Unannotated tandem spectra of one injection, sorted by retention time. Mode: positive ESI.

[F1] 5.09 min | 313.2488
149.0656	999
105.0374	384
141.1326	303
237.1089	98
135.1227	91
93.0731	81
109.1037	72
150.0682	72
121.1059	64
95.0879	60

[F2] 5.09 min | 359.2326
359.2331	999
163.0807	196
105.0374	182
119.0907	177
253.0946	83
211.0838	68
357.2433	66
149.0644	62
145.1060	57
357.1777	55

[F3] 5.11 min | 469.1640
469.1639	999
452.3318	116
453.3349	32
233.0881	29
467.3088	26
277.0792	23
467.2823	23
381.1093	19
129.0563	13
466.3029	13

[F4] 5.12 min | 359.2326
359.2325	999
105.0378	165
163.0813	121
253.0968	85
149.0655	66
211.0830	53
357.2383	53
109.1046	48
193.0549	46
119.0886	43

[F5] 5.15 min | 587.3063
587.3066	999
299.1501	839
300.1536	173
216.1309	145
255.1586	66
343.1420	43
301.1634	39
585.2886	30
569.2937	26
469.3962	26

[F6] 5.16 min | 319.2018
165.0971	999
203.1138	464
177.0970	186
189.0953	178
149.1011	173
137.1000	139
301.1893	103
175.1200	98
283.1782	92
205.1291	80

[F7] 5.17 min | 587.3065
587.3066	999
299.1501	870
300.1529	186
216.1314	154
255.1594	74
301.1635	52
585.3571	39
343.1397	36
465.2392	32
569.2937	31

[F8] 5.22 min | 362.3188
362.3197	999
270.2532	775
91.0573	472
271.2567	124
119.0897	41
92.0610	39
105.0376	34
163.0826	29
272.2597	13
93.0741	10

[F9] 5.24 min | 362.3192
362.3193	999
270.2535	861
91.0579	619
271.2567	140
92.0608	45
163.0809	31
105.0374	19
209.0672	13
272.2612	11
133.1059	9

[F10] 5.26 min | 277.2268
107.0900	999
93.0743	926
121.1053	861
145.1076	799
119.0900	740
275.2848	726
137.0643	701
133.1054	659
151.0468	631
105.0736	620

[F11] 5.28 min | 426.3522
424.3371	999
426.3514	452
135.1223	42
121.1042	33
81.0730	31
133.1063	30
145.1062	30
109.1056	25
177.1337	25
147.1232	24

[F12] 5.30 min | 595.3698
180.1089	999
303.1820	380
181.1123	124
304.1848	80
470.2817	71
305.1961	41
124.0802	39
345.1940	34
343.1786	24
468.2662	23

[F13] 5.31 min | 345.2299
285.2079	999
345.2304	461
284.2119	451
146.0650	428
219.0853	290
256.2735	284
147.0617	203
206.0767	192
286.2107	174
163.0830	166

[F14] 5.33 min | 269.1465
267.1685	999
269.1483	268
249.1574	209
145.1069	148
128.9923	145
147.0011	123
93.0730	123
131.0921	114
133.1063	101
81.0743	100

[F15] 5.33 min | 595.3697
180.1090	999
303.1819	385
181.1124	114
304.1854	74
470.2820	58
124.0802	39
343.1783	39
305.1962	36
468.2659	34
344.1854	30

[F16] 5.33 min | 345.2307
285.2074	999
284.2117	425
345.2300	339
146.0654	312
219.0857	223
147.0617	202
206.0761	174
256.2740	159
184.0819	145
286.2103	120

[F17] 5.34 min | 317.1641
149.0655	999
180.1088	528
105.0375	456
224.0678	129
242.0783	123
240.0645	111
177.0038	102
222.0528	78
150.0677	60
258.0753	58

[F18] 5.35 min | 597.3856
180.1092	999
181.1124	148
303.1824	128
305.1973	59
304.1857	47
470.2820	27
124.0806	20
126.0961	18
345.1925	18
595.3677	17

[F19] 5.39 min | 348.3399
348.3394	999
256.2726	846
91.0573	534
293.2230	357
180.1100	346
346.2875	194
257.2773	135
119.0896	120
242.0795	106
121.1045	98

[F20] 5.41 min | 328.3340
328.3343	999
188.1721	107
186.2291	92
293.2232	25
170.1598	21
191.0777	15
189.1744	13
187.2321	12
107.0893	11
186.1565	10

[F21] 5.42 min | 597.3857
180.1093	999
597.3817	168
181.1125	133
595.3644	95
305.1976	71
351.2286	48
409.1989	35
470.2831	32
423.2130	26
594.3529	24

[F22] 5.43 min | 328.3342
328.3344	999
188.1723	110
186.2294	91
170.1611	26
293.2236	16
187.2333	16
189.1756	13
186.1560	11
95.0889	10
149.0660	10

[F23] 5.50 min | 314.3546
314.3544	999
149.0658	169
186.2293	117
174.1927	95
105.0381	59
187.2331	15
150.0695	12
312.2435	11
177.0980	11
172.1777	11

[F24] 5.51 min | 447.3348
447.3366	999
445.2720	383
444.3098	294
445.3150	260
429.3182	150
411.3080	143
159.1244	119
389.2366	110
107.0890	98
121.1050	87

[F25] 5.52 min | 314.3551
314.3548	999
149.0655	297
105.0383	155
186.2291	148
174.1926	101
93.0740	24
150.0701	22
81.0740	20
95.0895	18
109.1043	17

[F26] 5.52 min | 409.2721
409.2720	999
407.2592	315
406.3552	150
107.0891	129
271.2383	82
131.0901	77
133.1060	72
407.2197	70
269.1452	68
95.0897	67

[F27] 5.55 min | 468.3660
450.3547	999
468.3660	507
451.3582	373
465.3009	48
452.3600	47
133.1065	26
465.3448	25
466.3036	24
109.1047	20
161.1396	18

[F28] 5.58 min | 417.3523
415.3192	999
159.1234	96
147.1230	96
381.3302	93
211.1544	92
133.1060	76
161.1384	72
109.1053	71
414.3495	69
107.0899	68

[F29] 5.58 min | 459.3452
459.3467	999
457.3375	175
457.2766	73
133.1058	28
159.1232	26
109.1041	25
119.0901	25
145.1065	25
131.0913	25
121.1052	25

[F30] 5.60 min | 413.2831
413.2834	999
411.2767	25
147.1220	17
410.2748	15
161.1395	15
95.0889	15
215.1892	13
145.1088	12
355.2772	12
107.0884	11

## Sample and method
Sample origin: Homo sapiens
Acquired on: impact
This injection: material: Urine; method: C18 RP-UHPLC, positive mode, Bruker Maxis Impact
Dataset: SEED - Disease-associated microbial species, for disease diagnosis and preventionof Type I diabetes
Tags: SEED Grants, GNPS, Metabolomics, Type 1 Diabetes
